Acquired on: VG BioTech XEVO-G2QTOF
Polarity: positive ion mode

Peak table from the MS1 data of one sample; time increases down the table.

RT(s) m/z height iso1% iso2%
434 223.986 1.2e2 - -
434 185.152 1.6e2 - -
434 91.503 1.3e2 - -
434 149.929 1.3e2 - -
434 148.059 2.0e2 - -
434 169.974 1.7e2 - -
434 183.173 1.1e2 - -
435 467.239 3.0e2 - -
435 199.989 1.2e2 - -
435 143.038 2.0e2 - -
435 181.156 1.3e2 - -
435 253.214 1.6e2 - -
435 102.012 1.4e2 - -
435 343.296 1.2e2 - -
435 94.045 1.1e2 - -
435 183.134 1.1e2 - -
435 147.930 1.7e2 - -
436 186.979 1.5e2 - -
436 188.960 1.5e2 - -
436 90.502 1.7e2 - -
436 128.948 1.3e2 - -
436 190.955 1.6e2 - -
436 199.173 1.4e2 - -
436 267.194 1.2e2 - -
437 251.201 1.3e2 - -
437 199.169 2.4e2 21 -
439 253.218 1.5e2 - -
439 185.153 1.3e2 - -
439 112.521 1.1e2 - -
439 128.105 1.1e2 - -
439 147.931 1.2e2 - -
439 182.962 1.4e2 - -
439 167.139 1.2e2 - -
440 182.982 1.4e2 - -
440 128.951 1.8e2 - -
441 142.123 2.6e2 - -
441 130.002 1.3e2 - -
441 169.977 1.8e2 - -
441 112.517 1.8e2 - -
441 449.110 1.5e2 - -
441 90.505 2.9e2 - -
441 171.147 1.5e2 - -
441 113.018 2.1e2 - -
441 163.041 1.5e2 - -
441 195.992 1.2e2 - -
442 154.991 1.6e2 - -
442 190.958 1.5e2 - -
442 223.991 1.3e2 - -
443 90.509 1.6e2 - -
443 130.967 1.4e2 - -
443 186.957 1.8e2 - -
443 156.991 1.6e2 - -
443 230.247 1.4e2 - -
443 182.960 2.1e2 - -
443 171.990 1.3e2 - -
443 228.274 1.2e2 - -
443 153.127 2.5e2 - -
443 199.168 1.9e2 - -
443 91.505 1.5e2 - -
443 140.996 1.2e2 - -
444 130.049 2.0e2 - -
444 213.187 1.7e2 - -
444 102.013 1.3e2 - -
444 293.212 1.4e2 - -
444 85.076 1.1e2 - -
444 163.039 2.4e2 - -
444 130.010 2.4e2 - -
444 91.501 1.6e2 - -
445 139.990 2.0e2 - -
445 113.016 2.1e2 - -
445 165.983 1.4e2 - -
445 186.982 1.7e2 - -
445 131.534 1.4e2 - -
445 1120.622 1.4e2 - -
445 223.093 1.6e2 - -
445 245.081 1.1e2 - -
446 211.170 1.4e2 - -
446 110.019 3.1e2 - -
446 128.952 1.5e2 - -
446 223.101 1.3e2 - -
446 141.983 1.2e2 - -
447 181.155 1.6e2 - -
447 1132.103 1.3e2 75 -
447 149.931 1.7e2 - -
447 1132.352 1.4e2 - -
447 1120.855 1.3e2 - -
447 135.116 1.1e2 - -
449 188.957 1.5e2 - -
449 171.146 1.2e2 - -
449 1119.866 1.7e2 - -
450 90.506 3.1e2 - -
450 153.128 2.2e2 - -
450 111.522 2.9e2 - -
450 156.991 1.8e2 - -
450 190.958 2.0e2 - -
450 905.878 1.1e2 - -
450 900.482 1.1e2 - -
450 224.169 1.9e2 - -
450 102.013 1.7e2 - -
450 223.098 1.4e2 - -
450 186.955 1.4e2 - -
450 1120.108 1.3e2 - -
451 199.166 1.1e2 - -
451 896.295 1.1e2 - -
451 169.977 2.8e2 - -
451 580.340 1.8e2 - -
451 153.124 1.6e2 - -
451 143.039 1.6e2 - -
451 171.141 1.4e2 - -
452 182.959 1.1e2 - -
452 188.955 1.9e2 - -
452 130.965 1.4e2 - -
452 156.993 1.2e2 - -
453 130.006 2.7e2 - -
453 223.987 1.6e2 - -
453 169.981 1.8e2 - -
454 142.122 3.4e2 - -
454 139.987 3.6e2 - -
454 130.051 1.9e2 - -
454 128.950 1.6e2 - -
454 112.518 2.7e2 - -
454 316.283 1.9e2 - -
454 154.990 1.2e2 - -
454 1120.111 1.1e2 - -
454 580.319 2.9e2 28 -
454 211.170 1.2e2 - -
454 163.040 1.5e2 - -
455 188.961 1.8e2 - -
455 110.020 2.6e2 - -
455 251.199 1.7e2 - -
455 91.502 1.6e2 - -
455 147.930 2.1e2 - -
455 149.931 1.5e2 - -
455 148.059 1.3e2 - -
455 190.957 2.1e2 - -
455 182.962 1.6e2 - -
456 128.952 1.4e2 - -
456 149.928 1.1e2 - -
456 111.519 2.7e2 - -
456 143.036 1.4e2 - -
456 102.013 1.4e2 - -
456 113.015 2.0e2 - -
456 213.184 1.3e2 - -
457 186.983 1.9e2 - -
457 156.988 2.0e2 - -
457 185.152 1.4e2 - -
457 169.976 1.8e2 - -
457 130.967 1.3e2 - -
457 281.245 1.3e2 - -
458 130.962 1.2e2 - -
459 128.950 1.5e2 - -
459 163.039 1.9e2 - -
459 242.284 1.6e2 - -
459 197.152 1.3e2 - -
460 184.986 3.5e2 - -
460 130.011 1.8e2 - -
460 128.105 1.3e2 - -
460 213.186 1.3e2 - -
460 110.016 1.5e2 - -
460 111.521 2.1e2 - -
461 91.504 1.3e2 - -
461 199.171 1.6e2 - -
461 281.245 1.3e2 - -
461 171.148 1.2e2 - -
462 223.989 2.1e2 - -
462 172.173 1.7e2 - -
462 651.144 1.1e2 - -
463 158.001 3.7e2 - -
463 197.156 1.2e2 - -
463 199.028 1.1e2 - -
463 130.963 1.1e2 - -
463 552.227 3.5e2 - -
463 148.059 1.6e2 - -
463 181.161 1.3e2 - -
463 494.184 3.4e2 - -
463 305.571 3.3e2 - -
463 345.605 2.9e2 - -
463 1023.380 2.2e2 - -
463 551.155 1.2e2 - -
463 1038.403 1.1e2 - -
464 1022.411 3.7e2 - -
464 550.164 2.7e2 - -
464 295.226 2.1e2 - -
464 316.103 1.9e2 52 -
464 556.247 1.6e2 - -
464 130.048 1.4e2 - -
465 1022.393 3.4e2 - -
465 529.224 3.0e2 - -
465 324.092 2.6e2 - -
465 308.114 2.1e2 - -
465 253.221 1.2e2 - -
465 251.199 3.0e2 - -
465 269.211 2.4e2 - -
465 305.071 1.7e2 - -
465 594.184 1.3e2 - -
465 550.150 3.3e2 - -
465 111.522 2.8e2 - -
466 158.958 1.8e2 - -
466 195.993 1.4e2 - -
466 153.122 1.1e2 - -
466 156.989 2.5e2 - -
466 113.018 2.2e2 - -
468 126.973 1.1e2 - -
468 181.156 1.8e2 - -
469 149.931 1.3e2 - -
469 91.503 1.3e2 - -
469 190.958 1.3e2 - -
469 110.016 1.1e2 - -
469 186.981 2.6e2 - -
469 143.038 1.2e2 - -
469 223.987 1.9e2 - -
469 169.978 1.8e2 - -
469 153.127 1.2e2 - -
470 251.197 2.3e2 - -
470 186.977 1.7e2 - -
470 181.160 1.4e2 - -
470 182.967 1.2e2 - -
470 90.505 3.5e2 - -
470 91.505 1.3e2 - -
470 199.166 1.2e2 - -
470 269.212 2.2e2 - -
470 251.204 1.9e2 - -
471 142.125 1.1e2 - -
471 163.040 1.9e2 - -
471 130.008 2.6e2 - -
471 281.244 1.4e2 - -
471 130.966 2.2e2 - -
471 186.986 1.5e2 - -
471 297.240 1.1e2 - -
471 1000.061 1.1e2 - -
472 163.043 1.2e2 - -
472 318.301 2.9e2 - -
472 199.169 1.8e2 - -
472 167.998 1.1e2 - -
472 153.126 1.9e2 - -
472 148.061 1.2e2 - -
473 224.167 2.7e2 - -
473 163.036 1.4e2 - -
473 160.096 1.4e2 - -
473 186.981 2.4e2 - -
473 999.808 1.5e2 - -
473 355.100 1.2e2 - -
473 251.192 1.1e2 - -
473 186.958 1.2e2 - -
474 156.990 2.1e2 - -
474 90.502 1.5e2 - -
474 141.981 1.4e2 - -
474 163.038 2.0e2 - -
474 253.222 1.3e2 - -
474 149.929 2.2e2 - -
474 142.119 1.9e2 - -
474 169.975 1.5e2 - -
474 251.199 1.3e2 - -
474 181.158 1.2e2 - -
474 224.162 3.4e2 - -
474 190.959 2.4e2 - -
474 141.988 1.1e2 - -
474 131.533 1.1e2 - -
475 186.955 1.3e2 - -
475 113.017 2.6e2 - -
475 511.199 1.5e2 - -
475 143.039 1.4e2 - -
475 128.106 1.5e2 - -
475 139.990 3.3e2 - -
475 269.210 2.3e2 - -
475 112.518 1.8e2 - -
475 153.131 1.6e2 - -
476 182.986 1.4e2 - -
476 213.186 1.7e2 - -
476 307.166 1.1e2 - -
477 224.165 2.9e2 - -
477 281.247 2.8e2 - -
477 251.196 1.8e2 - -
477 186.986 1.6e2 - -
477 195.989 1.1e2 - -
478 184.981 3.5e2 - -
478 169.973 1.4e2 - -
478 171.142 1.4e2 - -
478 147.931 1.3e2 - -
478 251.204 1.3e2 - -
478 143.958 1.1e2 - -
479 141.984 1.9e2 - -
479 91.503 1.2e2 - -
479 227.201 1.3e2 - -
479 142.123 2.8e2 - -
479 113.016 2.4e2 - -
479 140.995 2.1e2 - -
479 156.986 1.8e2 - -
479 293.214 1.1e2 - -
479 110.020 2.7e2 - -
479 190.956 2.0e2 - -
479 139.983 1.8e2 - -
479 199.172 1.4e2 - -
479 279.230 1.1e2 - -
480 269.210 1.9e2 - -
480 169.980 1.3e2 - -
480 185.151 1.2e2 - -
480 112.520 1.8e2 - -
480 156.991 2.1e2 - -
480 130.051 1.5e2 - -
480 102.033 1.2e2 - -
480 153.130 1.1e2 - -
481 171.152 1.1e2 - -
481 111.521 2.8e2 - -
481 163.037 1.8e2 - -
481 165.980 1.2e2 - -
481 182.983 1.2e2 - -
481 188.954 1.1e2 - -
481 90.506 3.8e2 - -
481 148.058 1.7e2 - -
481 94.045 1.3e2 - -
481 269.214 2.2e2 - -
482 223.991 1.9e2 - -
482 147.928 1.6e2 - -
482 153.127 1.5e2 - -
482 156.991 1.4e2 - -
483 184.988 3.2e2 - -
483 223.987 2.1e2 - -
483 156.987 1.3e2 - -
484 186.956 1.2e2 - -
484 199.168 1.5e2 - -
484 128.953 1.3e2 - -
484 112.517 2.0e2 - -
484 169.976 1.6e2 - -
484 147.930 2.1e2 - -
484 449.113 1.2e2 - -
484 295.233 1.2e2 - -
484 186.980 1.2e2 - -
485 281.245 2.9e2 24 -
485 190.957 1.3e2 - -
485 131.534 1.2e2 - -
485 102.032 1.7e2 - -
485 199.170 1.6e2 - -
485 171.146 1.6e2 - -
485 431.223 1.2e2 - -
486 279.230 1.6e2 - -
486 111.118 1.2e2 - -
486 295.225 1.4e2 - -
486 188.958 2.3e2 - -
486 269.212 1.4e2 - -
486 225.186 1.9e2 - -
486 128.106 1.3e2 - -
486 491.251 1.3e2 - -
486 139.987 3.8e2 - -
487 224.167 2.8e2 - -
487 90.502 2.2e2 - -
487 163.041 2.1e2 - -
487 171.150 1.6e2 - -
487 188.960 1.6e2 - -
487 129.126 2.7e2 - -
487 295.236 1.4e2 - -
487 111.116 1.9e2 - -
487 131.531 1.4e2 - -
489 111.521 3.2e2 - -
489 281.248 2.8e2 - -
489 112.521 2.0e2 - -
489 279.236 1.5e2 - -
489 143.040 1.1e2 - -
489 353.205 1.1e2 - -
489 91.504 1.8e2 - -
489 109.521 1.2e2 - -
489 102.037 1.1e2 - -
489 142.123 2.5e2 - -
489 140.994 1.2e2 - -
489 190.961 1.1e2 - -
490 91.500 1.6e2 - -
490 158.953 1.3e2 - -
490 111.525 2.5e2 - -
490 113.100 1.1e2 - -
490 90.506 3.4e2 - -
490 142.125 1.3e2 - -
491 156.992 2.2e2 - -
491 112.520 1.7e2 - -
491 224.163 3.7e2 - -
491 251.200 1.5e2 - -
491 171.149 1.5e2 - -
491 449.104 1.3e2 - -
491 130.050 1.6e2 - -
491 153.124 1.2e2 - -
491 157.996 2.2e2 - -
492 158.005 2.9e2 - -
492 224.159 2.5e2 - -
492 142.120 1.7e2 - -
492 182.963 1.7e2 - -
492 182.985 1.3e2 - -
492 190.957 2.0e2 - -
492 185.156 1.3e2 - -
493 295.227 1.6e2 - -
493 131.534 1.2e2 - -
493 113.016 2.1e2 - -
493 223.988 2.0e2 - -
493 130.051 1.4e2 - -
494 156.989 1.9e2 - -
494 182.959 1.8e2 - -
494 167.106 1.4e2 - -
494 139.988 3.5e2 - -
494 251.205 1.5e2 - -
494 148.058 1.5e2 - -
495 163.038 2.3e2 - -
495 149.930 1.8e2 - -
